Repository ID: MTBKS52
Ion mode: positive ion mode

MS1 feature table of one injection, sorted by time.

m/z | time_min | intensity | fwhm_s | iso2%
383.304 | 15.93 | 4.6e1 | 5 | -
492.439 | 15.93 | 3.1e1 | 6 | -
756.733 | 15.93 | 1.7e1 | 4 | -
142.990 | 15.93 | 1.7e1 | 4 | -
476.424 | 15.93 | 1.6e1 | 4 | -
638.644 | 15.94 | 7.2e1 | 4 | -
140.993 | 15.94 | 5.4e1 | 9 | -
542.551 | 15.94 | 5.4e1 | 13 | -
647.620 | 15.94 | 5.0e1 | 19 | -
597.602 | 15.94 | 3.9e1 | 9 | -
443.328 | 15.94 | 2.7e1 | 6 | -
627.562 | 15.94 | 2.4e1 | 4 | -
115.964 | 15.94 | 1.7e1 | 6 | -
735.743 | 15.94 | 1.7e1 | 4 | -
737.724 | 15.94 | 1.2e1 | 4 | -
105.956 | 15.94 | 1.1e1 | 14 | -
670.613 | 15.95 | 4.6e1 | 4 | -
645.591 | 15.95 | 4.4e1 | 4 | -
484.483 | 15.95 | 4.3e1 | 8 | -
492.451 | 15.95 | 3.3e1 | 8 | -
500.509 | 15.95 | 2.7e1 | 5 | -
471.331 | 15.95 | 2.1e1 | 4 | -
129.991 | 15.95 | 1.6e1 | 5 | -
110.015 | 15.95 | 1.0e1 | 5 | -
551.528 | 15.96 | 6.3e1 | 4 | -
498.498 | 15.96 | 5.9e1 | 5 | -
597.589 | 15.96 | 4.8e1 | 4 | -
649.646 | 15.96 | 4.7e1 | 4 | -
482.456 | 15.96 | 4.3e1 | 4 | -
694.720 | 15.96 | 3.7e1 | 4 | -
511.490 | 15.96 | 3.3e1 | 6 | -
470.456 | 15.96 | 2.7e1 | 2 | -
464.413 | 15.96 | 2.1e1 | 5 | -
136.020 | 15.96 | 1.7e1 | 13 | -
677.667 | 15.97 | 4.1e1 | 4 | -
561.507 | 15.97 | 3.6e1 | 3 | -
710.659 | 15.97 | 2.3e1 | 6 | -
593.576 | 15.97 | 6.9e1 | 6 | -
666.674 | 15.97 | 5.7e1 | 3 | -
642.588 | 15.97 | 5.5e1 | 4 | -
619.586 | 15.97 | 5.4e1 | 3 | -
583.588 | 15.97 | 5.3e1 | 23 | -
639.647 | 15.97 | 4.3e1 | 7 | -
665.662 | 15.97 | 3.9e1 | 7 | -
708.699 | 15.97 | 3.3e1 | 6 | -
724.681 | 15.97 | 2.7e1 | 5 | -
516.432 | 15.97 | 2.5e1 | 5 | -
505.240 | 15.97 | 2.4e1 | 8 | -
476.415 | 15.97 | 1.3e1 | 4 | -
686.641 | 15.98 | 6.2e1 | 7 | -
539.535 | 15.98 | 5.8e1 | 4 | -
615.556 | 15.98 | 3.4e1 | 4 | -
657.614 | 15.98 | 3.3e1 | 6 | -
129.987 | 15.98 | 2.5e1 | 10 | -
543.563 | 15.98 | 2.2e1 | 4 | -
452.423 | 15.98 | 2.0e1 | 6 | -
555.564 | 15.99 | 5.7e1 | 6 | -
518.455 | 15.99 | 3.9e1 | 7 | -
491.428 | 15.99 | 1.2e1 | 4 | -
512.504 | 16.00 | 6.8e1 | 9 | -
560.503 | 16.00 | 6.7e1 | 5 | -
577.540 | 16.00 | 5.6e1 | 4 | -
704.694 | 16.00 | 5.1e1 | 5 | -
691.680 | 16.00 | 2.8e1 | 6 | -
685.614 | 16.00 | 2.4e1 | 5 | -
450.396 | 16.00 | 1.9e1 | 5 | -
663.649 | 16.01 | 5.6e1 | 7 | -
635.621 | 16.01 | 5.3e1 | 2 | -
532.485 | 16.01 | 4.7e1 | 4 | -
146.981 | 16.01 | 3.7e1 | 7 | -
714.672 | 16.01 | 3.3e1 | 5 | -
685.427 | 16.01 | 2.1e1 | 5 | -
738.670 | 16.01 | 1.5e1 | 4 | -
320.853 | 16.01 | 1.4e1 | 4 | -
658.612 | 16.02 | 6.3e1 | 3 | -
689.667 | 16.02 | 3.7e1 | 10 | -
470.466 | 16.02 | 2.9e1 | 9 | -
696.626 | 16.02 | 2.6e1 | 5 | -
422.337 | 16.02 | 2.0e1 | 5 | -
466.432 | 16.02 | 1.8e1 | 5 | -
621.604 | 16.02 | 6.1e1 | 10 | -
551.530 | 16.02 | 5.0e1 | 4 | -
527.526 | 16.02 | 3.9e1 | 16 | -
182.961 | 16.02 | 3.6e1 | 8 | -
533.466 | 16.02 | 3.2e1 | 16 | -
504.445 | 16.02 | 2.8e1 | 8 | -
724.669 | 16.02 | 2.6e1 | 3 | -
145.957 | 16.02 | 2.1e1 | 7 | -
456.453 | 16.02 | 2.1e1 | 7 | -
591.554 | 16.03 | 7.1e1 | 6 | -
674.651 | 16.03 | 5.7e1 | 5 | -
603.554 | 16.03 | 5.1e1 | 6 | -
698.650 | 16.03 | 4.0e1 | 5 | -
513.516 | 16.03 | 3.7e1 | 13 | -
103.954 | 16.03 | 2.1e1 | 14 | -
575.392 | 16.03 | 1.6e1 | 4 | -
605.573 | 16.04 | 7.0e1 | 18 | -
498.486 | 16.04 | 5.7e1 | 6 | -
555.553 | 16.04 | 5.1e1 | 10 | -
589.548 | 16.04 | 4.9e1 | 8 | -
